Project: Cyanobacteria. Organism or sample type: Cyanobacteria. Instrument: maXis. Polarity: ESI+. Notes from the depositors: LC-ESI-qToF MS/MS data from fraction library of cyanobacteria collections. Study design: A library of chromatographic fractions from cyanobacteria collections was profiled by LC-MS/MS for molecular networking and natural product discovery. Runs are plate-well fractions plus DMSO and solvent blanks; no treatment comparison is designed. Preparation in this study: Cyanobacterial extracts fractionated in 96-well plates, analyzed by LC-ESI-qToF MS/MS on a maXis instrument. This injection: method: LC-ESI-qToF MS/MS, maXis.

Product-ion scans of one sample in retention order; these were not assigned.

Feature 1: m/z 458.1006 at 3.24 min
mass/charge	149.1012	175.1115	257.1152	284.1054	319.1983	362.1440	369.1189	384.1452	417.2275	418.2292	419.0558	455.2102	456.0788	456.3087
norm. int.	50	79	52	73	50	55	66	51	100	76	53	64	55	88

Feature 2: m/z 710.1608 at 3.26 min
mass/charge	109.1012	185.1347	243.1313	315.2087	357.2019	358.2048	359.2201	361.2361	373.1972	375.2140	376.2193	417.2264	651.2642	707.4188
norm. int.	16	18	17	19	20	20	92	29	36	100	22	35	16	16

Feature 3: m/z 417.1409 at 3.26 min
mass/charge	135.0790	149.1133	188.0371	217.1153	316.1621	327.1292	339.0888	342.1431	352.1405	359.2164	386.1744	387.1719	401.2325	415.2058
norm. int.	36	27	29	31	29	29	31	37	26	67	46	31	31	100

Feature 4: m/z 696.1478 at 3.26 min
mass/charge	224.0479	244.1303	273.1580	290.0913	359.2147	375.2100	389.1848	419.2227	640.2201	676.2755	677.2815	678.2670	679.2674	682.3041
norm. int.	43	44	53	44	52	52	41	41	41	92	64	57	42	100

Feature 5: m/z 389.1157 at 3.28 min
mass/charge	139.0768	175.0755	268.1214	275.1244	329.1747	343.1543	355.1902	356.1504	357.1655	359.1811	371.1815	373.1893	387.1761	387.2084
norm. int.	33	32	35	52	35	42	31	38	100	52	58	29	48	42

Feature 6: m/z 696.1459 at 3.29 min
mass/charge	138.0519	234.0648	276.1609	308.1042	359.2167	373.1972	376.2101	389.1868	676.2753	677.2819	678.2778	679.2716	682.3131	694.2761
norm. int.	20	19	33	20	28	19	19	23	79	41	100	26	60	32

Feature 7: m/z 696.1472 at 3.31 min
mass/charge	116.0686	199.1112	224.0503	244.1316	280.1092	377.2210	676.2780	677.2746	678.2728	679.2776	680.2769	682.3083	683.3121	694.2808
norm. int.	19	17	34	49	25	19	100	59	68	53	22	70	20	45

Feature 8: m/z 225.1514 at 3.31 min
mass/charge	119.0548	130.0706	139.0769	147.0648	148.1213	167.0691	178.0842	179.1081	183.0714	187.0971	203.0846	207.0329	209.0243	214.1059
norm. int.	47	45	67	45	49	52	47	46	54	49	46	100	46	56

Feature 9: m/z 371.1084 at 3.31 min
mass/charge	135.0796	145.1069	146.0842	169.1280	188.0811	191.0594	193.0827	203.1072	305.1322	327.1549	327.2053	335.2319	351.2641	369.1672
norm. int.	40	41	49	46	45	47	57	42	43	55	63	55	71	100

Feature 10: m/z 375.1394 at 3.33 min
mass/charge	193.0826	207.0934	233.1209	243.1346	259.1678	261.1462	289.2222	303.1579	341.1718	343.1863	345.2036	357.1998	359.2167	373.1989
norm. int.	66	16	17	34	16	18	16	17	25	34	20	39	16	100

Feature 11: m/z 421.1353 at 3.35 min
mass/charge	124.0390	219.1033	221.0762	235.1351	283.1633	289.1398	359.2131	371.1872	387.2127	389.1919	402.1667	418.2870	419.1958	419.2395
norm. int.	21	19	20	28	21	100	25	21	21	52	26	22	23	60

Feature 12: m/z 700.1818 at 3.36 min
mass/charge	116.0684	238.1097	290.0908	329.1856	331.1836	345.2086	359.2181	363.1633	379.1766	389.2029	428.1686	682.3076	683.3167	684.3060
norm. int.	16	13	15	12	15	14	15	17	17	13	13	100	27	40

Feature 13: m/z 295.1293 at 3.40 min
mass/charge	97.0997	151.1101	156.9970	160.1319	161.1142	219.1757	239.2250	257.2478	275.1365	277.1756	278.1020	293.0851	293.1759	293.2418
norm. int.	13	16	15	100	14	20	13	14	14	20	15	13	17	96

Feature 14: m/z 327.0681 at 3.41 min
mass/charge	127.0245	135.0790	145.1019	172.1249	188.1599	227.1076	235.1751	243.2418	247.1306	268.1961	282.0986	285.2786	286.1582	312.1671
norm. int.	62	65	63	63	70	65	70	82	67	63	68	100	77	85

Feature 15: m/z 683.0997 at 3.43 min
mass/charge	301.1012	321.0870	322.0885	323.0837	353.1127	354.1158	355.1104	356.1115
norm. int.	3	34	5	9	100	15	24	4

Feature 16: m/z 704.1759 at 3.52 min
mass/charge	116.0717	142.0491	338.1148	370.0854	371.0817	373.1985	375.2095	376.2441	377.2264	655.2874	686.3021	687.3040	688.2999	689.3016
norm. int.	19	32	21	18	30	33	23	22	14	15	100	41	22	15

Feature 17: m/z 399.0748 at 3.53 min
mass/charge	106.0711	150.1112	164.9841	175.0667	199.0687	215.0646	262.9263	326.6794	336.2585	341.2061	355.1074	355.1503	358.1708	396.2334
norm. int.	68	71	68	79	70	76	70	83	67	93	100	68	71	67

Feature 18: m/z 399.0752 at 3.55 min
mass/charge	123.0459	131.0823	158.0942	198.1993	217.0889	225.0699	255.1055	259.1389	261.0775	311.1574	325.0987	338.1515	341.2047	358.2236
norm. int.	47	76	48	47	44	100	44	46	44	51	48	51	58	47

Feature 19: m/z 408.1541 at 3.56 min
mass/charge	128.0763	221.1007	236.0976	250.1047	306.1312	307.1343	308.1348	329.2117	332.1259	352.2913	361.2355	371.2437	405.1877	405.2368
norm. int.	9	11	9	15	100	18	16	15	12	12	9	11	14	10

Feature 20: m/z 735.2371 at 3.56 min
mass/charge	272.1375	306.1342	329.2103	359.2193	360.2207	361.2338	369.1635	399.1556	400.1520	401.1522	402.1516	408.2359	604.2708	733.3975
norm. int.	8	13	11	100	33	8	8	42	9	25	15	17	7	7

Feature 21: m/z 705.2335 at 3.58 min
mass/charge	142.0459	276.1606	306.1284	329.2090	330.2131	331.2234	373.2418	399.1557	400.1578	401.1531	402.1521	686.3021	687.2994	688.3024
norm. int.	5	5	5	100	17	9	5	31	6	17	5	9	5	6

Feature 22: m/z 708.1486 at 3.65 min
mass/charge	109.1028	137.0538	223.1641	242.0566	261.1439	286.0182	321.1375	329.2123	330.1727	359.2172	376.2358	399.1527	401.1499	664.2563
norm. int.	40	35	37	40	43	34	49	38	41	37	40	88	100	62

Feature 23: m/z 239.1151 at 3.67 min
mass/charge	127.0752	131.9352	133.9797	162.9721	180.9868	182.0942	192.1077	195.1509	195.1718	201.0579	214.9032	219.0746	223.1705	237.1441
norm. int.	45	33	28	100	47	30	34	31	52	30	29	30	46	44

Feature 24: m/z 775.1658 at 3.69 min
mass/charge	210.1445	261.1439	283.0172	359.2172	360.2191	361.2359	385.1192	399.1532	400.1609	401.1467	401.2378	437.1911	438.1993	771.4000
norm. int.	10	10	8	21	9	13	8	97	16	22	9	100	44	10

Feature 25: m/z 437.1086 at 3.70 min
mass/charge	107.0868	109.0633	130.0857	136.0771	195.1009	200.0377	211.1478	278.1572	299.1190	331.1750	357.1984	420.0933	434.2485	434.2882
norm. int.	49	43	50	41	44	44	50	43	42	42	62	42	50	100

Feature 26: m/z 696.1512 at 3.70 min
mass/charge	249.0853	277.1218	321.1394	357.1995	359.2191	360.2269	361.2450	362.2345	437.1940	454.2409	540.2123	678.2738	678.4113	679.2799
norm. int.	32	39	30	31	46	36	39	34	100	34	40	40	54	43

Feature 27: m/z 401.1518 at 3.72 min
mass/charge	123.1250	131.0819	147.0617	163.1129	177.0863	199.1159	307.1956	341.2133	357.0735	383.2085	383.2514	399.1537	399.2086	401.1509
norm. int.	16	14	14	14	15	15	16	43	15	15	15	100	21	47

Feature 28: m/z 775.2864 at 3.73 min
mass/charge	227.1838	261.1453	301.2197	341.2070	359.2222	361.2333	399.1533	400.1620	401.1518	401.2295	419.2517	437.1927	438.1962	439.1973
norm. int.	4	7	4	11	4	16	22	8	5	26	4	100	24	16

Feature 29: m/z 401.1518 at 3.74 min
mass/charge	131.0887	187.1153	217.1602	339.1928	340.1975	341.2073	342.2124	343.2266	344.2326	359.2101	365.2408	399.1532	399.2128	401.1539
norm. int.	8	9	10	15	9	75	20	15	11	9	8	100	21	40

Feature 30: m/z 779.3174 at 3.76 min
mass/charge	341.2078	399.1536	399.2077	400.1560	401.1489	401.2281	402.2322	403.2422	405.2065	406.2553	407.2502	437.1894	438.1946	696.2870
norm. int.	25	62	9	21	34	100	26	14	18	16	8	34	21	9

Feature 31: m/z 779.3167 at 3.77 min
mass/charge	341.2047	399.1544	399.2141	401.1472	401.2277	402.2314	404.2417	405.2067	406.2530	419.2372	420.2398	437.1932	438.1957	439.1971
norm. int.	12	46	6	29	100	29	5	11	16	13	5	38	16	7

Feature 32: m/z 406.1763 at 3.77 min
mass/charge	152.1165	160.0795	166.0849	191.1077	217.1612	223.0719	281.1122	306.1299	314.1822	344.2223	347.1341	355.0764	403.2355	404.2494
norm. int.	17	16	27	17	17	16	16	100	17	26	18	16	21	26

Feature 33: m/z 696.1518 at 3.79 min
mass/charge	249.0846	398.1264	540.2162	541.2174	599.2301	634.2489	640.2233	642.2959	652.2596	658.2964	660.3075	678.2729	679.2762	680.2743
norm. int.	45	32	60	31	57	33	33	38	89	36	30	100	72	46

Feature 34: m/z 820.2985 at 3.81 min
mass/charge	147.1172	399.1560	405.2067	406.2115	406.2581	407.2215	407.2605	437.1937	438.1956	439.1993	440.2017	443.2389	453.1630	683.8337
norm. int.	4	5	10	6	8	5	4	100	63	21	3	3	5	3

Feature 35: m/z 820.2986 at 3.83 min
mass/charge	135.0834	227.1031	380.2231	389.2592	405.2042	406.2543	407.2160	408.2756	437.1930	438.1945	502.1825	562.7341	654.1631	817.4294
norm. int.	9	9	10	10	13	30	13	13	100	33	10	9	9	9

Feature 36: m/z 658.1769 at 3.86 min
mass/charge	116.0707	292.1116	608.2744	609.2759	610.2672	611.2725	624.2661	625.2664	626.2664	640.2973	641.3036	642.2988	643.3002	656.2935
norm. int.	9	13	57	15	21	9	46	15	21	100	25	36	18	23

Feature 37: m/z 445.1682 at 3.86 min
mass/charge	135.1365	171.9992	206.0753	208.1430	221.1329	296.0744	325.2173	357.2143	379.1914	383.2183	385.2343	386.2370	387.2411	415.1735
norm. int.	4	5	4	4	4	4	5	5	6	6	100	25	5	4

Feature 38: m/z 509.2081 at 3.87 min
mass/charge	175.1454	186.0119	199.0403	200.1114	238.1134	303.1217	319.2936	323.1458	348.1220	401.1029	444.0548	445.2460	472.0852	489.2923
norm. int.	32	31	31	31	32	32	31	100	32	44	30	60	38	30

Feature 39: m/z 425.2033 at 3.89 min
mass/charge	101.0189	109.0635	111.0867	170.1045	207.1021	211.0923	214.1721	234.1533	237.1787	272.1566	385.2333	387.1299	395.2220	407.3242
norm. int.	68	54	56	54	69	69	67	54	100	55	80	79	54	55

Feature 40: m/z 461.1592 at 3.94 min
mass/charge	163.1489	258.1563	281.1834	323.2039	324.2050	341.2082	342.2124	383.2174	384.2252	385.2299	401.2314	444.2427	459.2470	459.2767
norm. int.	18	19	23	36	27	100	23	82	34	19	25	19	20	45

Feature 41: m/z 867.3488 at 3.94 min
mass/charge	121.1110	195.0989	325.2111	326.2227	353.1344	383.2174	385.2346	386.2393	425.2904	443.2373	444.2414	445.2568	446.2562	447.2584
norm. int.	15	19	16	13	13	24	100	18	16	26	19	100	51	30

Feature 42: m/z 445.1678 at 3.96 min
mass/charge	189.1280	323.1974	324.1995	325.2115	335.0381	375.2339	383.2208	384.2247	384.2681	385.2363	386.2365	387.2442	427.1024	443.2386
norm. int.	6	24	12	14	4	4	62	27	6	100	35	11	4	47

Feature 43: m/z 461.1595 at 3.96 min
mass/charge	68.9858	133.0994	134.0976	313.0872	323.1985	341.2086	342.2096	383.2177	384.2191	384.2656	399.1954	401.2283	418.6642	459.2199
norm. int.	18	27	20	19	38	66	27	100	38	39	38	39	25	25

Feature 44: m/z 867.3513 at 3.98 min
mass/charge	303.2410	325.2121	326.2188	348.1407	383.2187	385.2323	386.2357	443.2414	444.2379	445.2544	446.2594	447.3068	463.2618	556.2479
norm. int.	4	12	5	4	10	28	7	22	6	100	25	4	6	4

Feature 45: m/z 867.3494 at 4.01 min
mass/charge	323.1941	325.2122	383.2137	384.2203	385.2348	386.2340	434.3013	443.2420	444.2386	445.2551	446.2600	447.2623	450.2613	463.2670
norm. int.	11	23	21	10	61	24	9	26	15	100	42	10	8	8

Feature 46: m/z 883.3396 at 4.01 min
mass/charge	323.1982	324.2015	325.2074	341.2079	383.2159	401.2362	443.2355	445.2534	458.0646	460.0688	461.2495	462.0932	462.2506	464.0937
norm. int.	20	19	17	14	33	18	15	25	19	16	100	26	19	25

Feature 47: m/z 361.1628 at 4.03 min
mass/charge	133.0983	189.1622	193.0860	203.1790	227.1775	229.1590	257.2263	267.2099	275.1613	285.2216	286.2215	303.2311	343.2241	359.2380
norm. int.	14	10	13	11	10	19	21	18	21	100	16	77	26	70

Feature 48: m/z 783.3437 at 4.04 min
mass/charge	193.0827	194.0832	203.0675	275.1588	325.2117	343.2255	359.2186	360.1924	361.2337	362.2364	363.2420	385.2296	445.2550	754.9211
norm. int.	12	12	14	18	15	13	70	11	100	40	17	25	20	11

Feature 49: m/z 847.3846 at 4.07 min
mass/charge	237.1805	305.1633	339.2154	343.2061	374.1486	380.1454	387.1117	422.0862	422.2477	423.2495	425.2848	426.2908	427.2896	445.2561
norm. int.	12	9	9	10	10	10	10	9	37	10	100	27	10	12

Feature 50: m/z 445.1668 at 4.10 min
mass/charge	267.1934	281.1636	325.2096	326.2086	381.0974	383.2184	384.2217	385.2332	386.2372	387.2299	408.1490	426.0303	443.2411	443.3349
norm. int.	11	11	16	17	10	48	14	100	24	13	17	12	81	14

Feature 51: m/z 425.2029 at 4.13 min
mass/charge	121.0672	173.1001	193.0834	211.0941	237.1817	276.1346	306.1314	307.1372	329.1227	339.2143	385.2307	386.2326	422.2517	423.2535
norm. int.	18	22	17	100	27	19	91	20	18	38	57	20	62	31

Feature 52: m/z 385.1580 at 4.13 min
mass/charge	123.1168	153.0906	158.1001	160.0853	171.1000	173.1325	179.1787	197.1883	229.1684	325.2123	341.2068	343.2296	356.1477	365.1062
norm. int.	53	29	24	27	27	31	84	62	21	100	20	21	21	27

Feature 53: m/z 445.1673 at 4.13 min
mass/charge	166.0672	173.0962	249.1440	291.1851	325.2107	326.2186	351.1256	363.2241	374.3754	383.2128	384.2199	385.2315	386.2332	443.2386
norm. int.	15	16	16	16	49	37	16	17	17	56	32	52	33	100

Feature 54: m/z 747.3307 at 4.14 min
mass/charge	163.1185	192.0672	212.1012	230.1999	325.2132	326.2156	385.2333	386.2375	387.1740	387.2425
norm. int.	2	2	2	2	12	3	100	25	2	13

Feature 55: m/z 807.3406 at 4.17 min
mass/charge	247.1401	325.2126	326.2210	337.1132	383.2177	385.2343	386.2364	403.2456	443.2409	444.2515	445.2581	446.2562	693.2982	765.3557
norm. int.	8	19	18	12	46	100	28	13	29	13	35	10	8	9

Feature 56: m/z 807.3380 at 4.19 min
mass/charge	151.0807	169.0967	200.0836	237.1537	325.2138	355.1913	383.2183	384.2206	385.2326	386.2367	443.2403	445.2555	445.3230	446.2518
norm. int.	8	6	6	6	24	10	20	9	100	31	14	25	6	9

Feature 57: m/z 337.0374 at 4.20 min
mass/charge	107.9650	119.0893	147.1200	149.0974	177.0947	179.0411	183.1168	209.1350	216.1779	251.1542	277.1867	319.2266	335.2198	335.2958
norm. int.	81	86	75	90	81	76	86	86	92	78	100	76	100	85

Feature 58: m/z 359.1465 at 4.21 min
mass/charge	103.0534	156.0894	187.1076	201.1349	275.2123	279.0651	279.1216	290.0620	299.1933	315.0766	323.2641	356.3390	357.2000	357.2712
norm. int.	44	44	47	49	51	45	45	45	48	54	53	52	100	45

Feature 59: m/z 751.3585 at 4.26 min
mass/charge	130.1201	131.0843	151.1245	311.1675	327.2276	328.2328	339.1894	375.1336	385.2352	387.2503	388.2504	389.2482	399.2073	467.1863
norm. int.	6	6	7	6	32	9	6	6	7	100	30	6	12	6

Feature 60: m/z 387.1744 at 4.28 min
mass/charge	147.1185	159.1184	187.1509	261.0750	325.2104	327.2287	328.2341	329.2344	345.1371	345.2447	346.2383	363.1436	385.2302	385.2996
norm. int.	5	4	6	4	6	100	16	7	5	4	4	5	10	5

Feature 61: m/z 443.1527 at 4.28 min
mass/charge	134.1030	226.1293	283.2088	323.2000	324.2014	351.0353	365.2551	383.2162	384.2248	385.2295	412.0934	423.7035	441.2096	441.2917
norm. int.	8	9	8	33	7	7	7	100	40	21	8	10	11	9

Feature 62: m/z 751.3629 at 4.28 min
mass/charge	123.1141	157.1027	201.1204	203.1498	327.2278	356.1130	373.2023	385.2331	387.2500	388.2522	399.2159	461.2531	487.1948	619.2323
norm. int.	6	8	5	6	30	7	6	10	100	43	6	7	5	6

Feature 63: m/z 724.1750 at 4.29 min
mass/charge	157.0977	163.1155	289.1742	335.1552	351.2487	399.2133	412.1419	508.2016	568.2516	627.2770	665.2555	680.2817	706.3270	721.3844
norm. int.	65	60	81	62	64	89	60	60	100	79	72	58	86	81

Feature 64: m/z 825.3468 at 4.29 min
mass/charge	145.0992	327.2281	341.2043	342.2170	383.2122	385.2209	387.2473	388.2495	400.2281	401.2288	443.2447	459.2299	461.2491	462.2538
norm. int.	10	20	36	10	19	14	35	18	10	50	16	13	100	21

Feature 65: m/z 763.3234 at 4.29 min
mass/charge	198.0700	253.1952	327.2274	328.2296	339.1913	341.2023	383.2229	387.2495	388.2540	390.2601	398.0518	399.2139	400.2165	401.2213
norm. int.	13	12	35	14	31	9	15	83	14	22	12	100	30	23

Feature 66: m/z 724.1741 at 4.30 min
mass/charge	151.0766	256.0819	291.1324	335.1575	348.1036	357.2009	361.2201	399.2103	453.2269	568.2488	680.2911	682.2883	685.3447	706.2988
norm. int.	52	45	43	100	43	42	42	94	43	65	47	54	50	72

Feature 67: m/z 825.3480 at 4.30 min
mass/charge	182.0303	325.2153	327.2300	328.2306	341.2099	383.2163	385.2286	387.2501	388.2575	401.2313	435.2509	461.2487	462.2532	488.1927
norm. int.	12	19	21	11	31	38	11	33	29	51	13	100	37	13

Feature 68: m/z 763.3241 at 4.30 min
mass/charge	91.0606	321.1812	327.2311	339.1921	340.1956	370.1053	385.2283	387.2529	388.2552	390.2689	399.2146	400.2113	443.2364	460.0649
norm. int.	11	20	27	25	12	10	12	100	25	10	92	56	18	11

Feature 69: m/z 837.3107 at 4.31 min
mass/charge	190.1768	339.1961	341.2058	342.2084	385.2278	399.2143	400.2161	401.2317	415.1879	459.2345	460.2318	461.2489	462.2515	463.2595
norm. int.	12	18	36	16	18	45	15	44	14	14	13	100	23	24

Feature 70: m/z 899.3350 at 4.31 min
mass/charge	205.1594	262.1908	325.2131	341.0995	341.2032	383.2189	385.2198	399.2290	401.2268	402.2270	443.2236	459.2384	461.2498	462.2513
norm. int.	10	10	11	10	35	32	12	9	35	20	11	16	100	33

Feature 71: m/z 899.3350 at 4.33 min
mass/charge	341.2071	357.1996	379.0636	383.2170	384.2249	385.2212	399.2132	401.2286	402.2293	403.2349	461.2498	462.2540	463.2530	555.3140
norm. int.	33	10	10	19	11	9	11	22	10	11	100	12	20	8

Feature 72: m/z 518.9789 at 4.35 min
mass/charge	121.1041	124.9535	145.1015	198.1119	272.1696	285.1408	323.1024	383.1190	402.2315	441.2943	462.2670	475.1857	516.2784	517.3308
norm. int.	100	90	80	100	81	78	90	78	81	78	83	85	85	80

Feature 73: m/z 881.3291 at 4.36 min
mass/charge	189.0886	253.1159	323.1994	346.2047	375.1640	383.2200	384.2264	385.2213	401.2346	443.2398	444.2441	461.2529	463.2626	877.4296
norm. int.	10	9	18	9	9	86	23	14	19	100	28	24	10	10

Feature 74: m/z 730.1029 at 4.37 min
mass/charge	337.1302	351.2661	448.1678	639.2133	650.2343	676.2634	677.2846	678.2526	694.2700	695.2715	696.2682	702.2636	726.3148	727.3242
norm. int.	16	12	16	16	20	14	17	13	100	27	31	13	20	20

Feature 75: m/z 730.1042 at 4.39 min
mass/charge	124.0408	265.0785	319.1216	320.1578	373.1975	650.2525	651.2453	676.2605	694.2693	695.2715	696.2625	726.3110	727.3182	727.4417
norm. int.	19	24	21	20	19	27	28	20	100	42	79	37	37	23

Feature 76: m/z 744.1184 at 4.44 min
mass/charge	377.0125	422.2476	423.2568	438.1947	552.2169	700.2508	708.2863	709.2902	710.2864	724.3279	726.3423	739.2420	740.2936	740.3479
norm. int.	9	14	12	10	20	11	100	57	48	9	10	10	9	9

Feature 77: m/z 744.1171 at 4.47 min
mass/charge	265.0791	337.1398	552.2138	593.2351	649.2479	664.2562	666.2582	676.2556	690.2700	692.2694	708.2849	709.2891	710.2795	711.2830
norm. int.	8	10	9	9	15	9	18	9	10	7	100	48	34	14

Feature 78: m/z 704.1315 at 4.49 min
mass/charge	116.0702	244.1308	280.1081	343.2277	387.2510	387.2902	658.2279	659.2598	672.2407	673.2490	674.2374	675.2425	676.2324	690.2473
norm. int.	14	15	16	37	16	14	21	15	100	26	44	19	14	68

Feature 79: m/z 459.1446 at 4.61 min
mass/charge	173.1308	177.1046	236.1334	247.0514	272.0840	332.1826	339.1944	345.2460	385.2337	391.1924	399.2142	428.7684	432.0879	436.2385
norm. int.	30	30	30	35	32	31	37	31	35	32	100	33	31	36

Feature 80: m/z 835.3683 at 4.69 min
mass/charge	309.2192	310.2222	311.2232	369.2408	370.2405	371.2489	429.2613	430.2631	431.2698	432.2766
norm. int.	14	3	2	59	21	2	100	27	9	2

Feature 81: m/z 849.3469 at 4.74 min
mass/charge	213.1625	309.2190	369.2379	370.2449	383.2195	429.2601	430.2665	431.2669	440.0504	443.2377	444.0851	444.2471	445.2487	446.0827
norm. int.	7	12	61	6	33	100	47	9	9	31	15	11	20	9

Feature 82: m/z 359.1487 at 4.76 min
mass/charge	107.0856	123.1205	145.0997	147.0809	201.1278	201.1625	273.2148	297.1834	301.2152	302.2212	336.2209	341.2031	357.1397	357.2052
norm. int.	46	49	81	46	73	56	44	71	100	50	42	59	51	63

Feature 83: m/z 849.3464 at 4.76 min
mass/charge	309.2193	310.2182	323.1946	369.2397	370.2440	383.2203	384.2230	385.2392	429.2595	430.2630	431.2589	443.2401	444.2441	445.2475
norm. int.	13	8	8	45	14	23	7	7	100	28	7	15	8	7

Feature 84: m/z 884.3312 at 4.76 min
mass/charge	116.0710	180.1369	198.1482	204.1370	288.2299	403.2203	459.2339	462.0738	469.2972	550.2507	620.2618	782.3964	834.4689	882.4736
norm. int.	62	100	53	39	48	43	45	81	64	44	45	69	47	91

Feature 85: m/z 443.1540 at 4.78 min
mass/charge	174.0655	269.2241	323.1974	382.0768	383.2185	384.2229	385.2308	401.2285	402.2280	408.0644	408.1101	412.1052	440.0534	441.0642
norm. int.	6	7	13	8	100	38	12	9	9	5	13	6	19	8

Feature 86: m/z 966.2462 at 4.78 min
mass/charge	166.9655	200.1534	207.0590	269.2231	369.2431	389.1291	530.2606	545.2164	559.2181	834.3256	866.3497	904.4371	948.4199	950.4263
norm. int.	49	50	53	49	61	53	71	56	60	72	61	100	78	51

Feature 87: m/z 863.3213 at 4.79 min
mass/charge	323.2105	383.2196	385.2336	408.1070	440.0576	442.0595	443.0638	443.2418	444.0836	444.2431	445.0982	445.2543	446.0913	447.0958
norm. int.	13	40	12	13	24	34	20	100	36	28	23	15	16	14

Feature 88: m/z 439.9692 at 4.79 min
mass/charge	145.0983	207.1392	219.0601	265.1925	266.0779	283.2071	301.2159	340.1882	380.0693	383.2173	401.2284	406.0780	408.0671	437.1926
norm. int.	14	10	9	14	9	12	19	9	10	100	11	12	12	21

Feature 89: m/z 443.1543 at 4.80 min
mass/charge	119.0846	123.1206	219.1809	269.2225	323.1971	382.0796	383.2184	384.2208	385.2272	401.2273	408.1052	410.1094	440.0499	441.2357
norm. int.	5	6	4	9	13	5	100	39	21	6	6	4	11	5

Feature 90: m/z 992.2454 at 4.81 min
mass/charge	362.1311	391.2456	394.1564	444.2134	462.2207	494.2465	495.2560	552.1724	723.2894	755.3169	773.3226	804.2651	924.3884	942.4003
norm. int.	35	21	23	67	29	100	28	20	39	27	35	24	26	29

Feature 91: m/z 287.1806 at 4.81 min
mass/charge	107.0872	123.1144	143.0853	147.1157	149.1333	151.1100	155.1072	159.1176	163.1179	173.1276	229.1959	245.2220	269.2293	270.2269
norm. int.	48	52	36	52	51	40	43	51	46	44	36	67	100	56
